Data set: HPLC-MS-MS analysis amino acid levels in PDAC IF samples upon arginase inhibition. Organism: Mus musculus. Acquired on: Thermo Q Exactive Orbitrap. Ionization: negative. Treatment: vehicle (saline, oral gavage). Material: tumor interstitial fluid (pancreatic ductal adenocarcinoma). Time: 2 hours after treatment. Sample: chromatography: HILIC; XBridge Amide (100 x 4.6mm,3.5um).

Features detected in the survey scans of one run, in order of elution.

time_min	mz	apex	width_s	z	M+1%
3.51	293.0166	2.6e5	4	-	-
3.51	173.9911	2.5e5	8	-	-
3.51	70.8177	2.3e5	6	-	-
3.51	413.2219	2.3e5	10	-	-
3.51	230.9970	2.2e5	6	-	-
3.51	108.9019	2.2e5	16	-	-
3.51	70.3134	2.1e5	6	-	-
3.51	379.2526	2.0e5	7	-	-
3.51	230.0126	1.9e5	7	-	-
3.51	304.3358	1.9e5	4	-	-
3.51	93.0340	1.9e5	7	-	-
3.51	94.9251	1.7e5	13	-	-
3.51	239.1289	1.7e5	6	-	-
3.51	377.1669	1.6e5	6	-	-
3.51	209.0817	1.3e5	6	-	-
3.51	223.1339	1.3e5	7	-	-
3.51	161.0457	1.2e5	14	-	-
3.51	278.2605	1.1e5	4	-	-
3.51	129.0388	1.0e5	4	-	-
3.51	216.0561	1.0e5	6	-	-
3.53	353.2103	6.5e5	4	-	-
3.53	241.2172	6.2e5	6	-	-
3.53	361.2362	4.5e5	4	-	-
3.53	337.2365	4.2e5	4	-	-
3.53	69.8099	3.8e5	4	-	-
3.53	465.1684	3.0e5	12	-	-
3.53	386.2375	2.8e5	6	-	-
3.53	63.8097	2.5e5	5	-	-
3.53	171.1029	2.0e5	7	-	-
3.53	110.8990	1.8e5	13	-	-
3.59	149.0609	1.1e5	14	-	-
3.67	242.0132	7.1e5	8	-	-
3.67	423.1521	6.6e5	6	-	-
3.67	312.1724	1.6e5	8	-	-
3.67	252.0108	1.5e5	8	-	-
3.67	199.8051	1.1e5	8	-	-
3.67	75.8101	1.1e5	8	-	-
3.67	236.0965	8.0e4	6	-	-
3.67	182.0095	7.3e4	6	-	-
3.69	329.2488	7.3e5	8	1	19
3.69	239.2016	6.9e5	9	1	14
3.69	337.2365	6.8e5	8	1	20
3.69	323.2592	6.2e5	9	-	-
3.69	135.8949	6.1e5	8	-	-
3.69	361.2362	5.5e5	8	1	25
3.69	247.1703	5.0e5	9	1	18
3.69	205.1599	4.6e5	12	-	-
3.69	165.0410	4.2e5	9	-	-
3.69	239.0600	4.0e5	11	-	-
3.69	379.2253	3.6e5	8	-	-
3.69	309.2803	3.5e5	8	1	25
3.69	267.1141	3.5e5	9	-	-
3.69	138.0197	3.4e5	9	-	-
3.69	63.8097	3.3e5	8	-	-
3.69	165.0195	3.2e5	23	-	-
3.69	162.0562	3.1e5	9	-	-
3.69	351.1948	3.0e5	8	-	-
3.69	171.1028	2.9e5	23	-	-
3.69	385.2363	2.8e5	8	1	26
3.69	132.9003	2.7e5	8	-	-
3.69	156.9124	2.5e5	24	-	-
3.69	275.2016	2.4e5	9	-	-
3.69	381.2411	2.4e5	8	-	-
3.69	69.8099	2.4e5	8	-	-
3.69	363.2526	2.3e5	9	-	-
3.69	137.8919	2.2e5	6	-	-
3.69	299.2017	2.2e5	8	-	-
3.69	136.0405	2.0e5	11	-	-
3.69	256.0837	2.0e5	8	-	-
3.69	193.0871	1.9e5	9	-	-
3.69	131.0908	1.8e5	191	-	-
3.69	255.6607	1.7e5	8	-	-
3.69	173.0041	1.7e5	8	-	-
3.69	231.1754	1.6e5	9	-	-
3.69	254.3825	1.5e5	8	-	-
3.69	126.9051	1.4e5	9	-	-
3.69	365.2671	1.3e5	8	-	-
3.69	311.2967	1.3e5	8	-	-
3.69	162.9031	1.3e5	9	-	-
3.69	254.8030	1.2e5	8	-	-
3.69	211.1343	1.1e5	9	-	-
3.69	295.2646	1.1e5	8	-	-
3.69	402.2140	1.1e5	8	-	-
3.69	461.1819	1.0e5	6	-	-
3.69	279.7220	1.0e5	6	-	-
3.69	269.0458	9.8e4	8	-	-
3.69	70.3138	9.8e4	8	-	-
3.69	395.2447	9.8e4	9	-	-
3.69	278.7413	9.7e4	8	-	-
3.69	265.2169	9.4e4	8	-	-
3.69	256.2477	9.3e4	6	-	-
3.69	66.7086	9.0e4	9	-	-
3.69	299.0264	9.0e4	6	-	-
3.69	117.0751	8.2e4	194	-	-
3.69	192.0667	7.8e4	9	-	-
3.69	261.1343	6.8e4	6	-	-
3.69	187.0977	6.5e4	15	-	-
3.69	117.9288	6.5e4	11	-	-
3.69	257.1462	6.4e4	11	-	-
3.69	285.2077	5.5e4	11	-	-
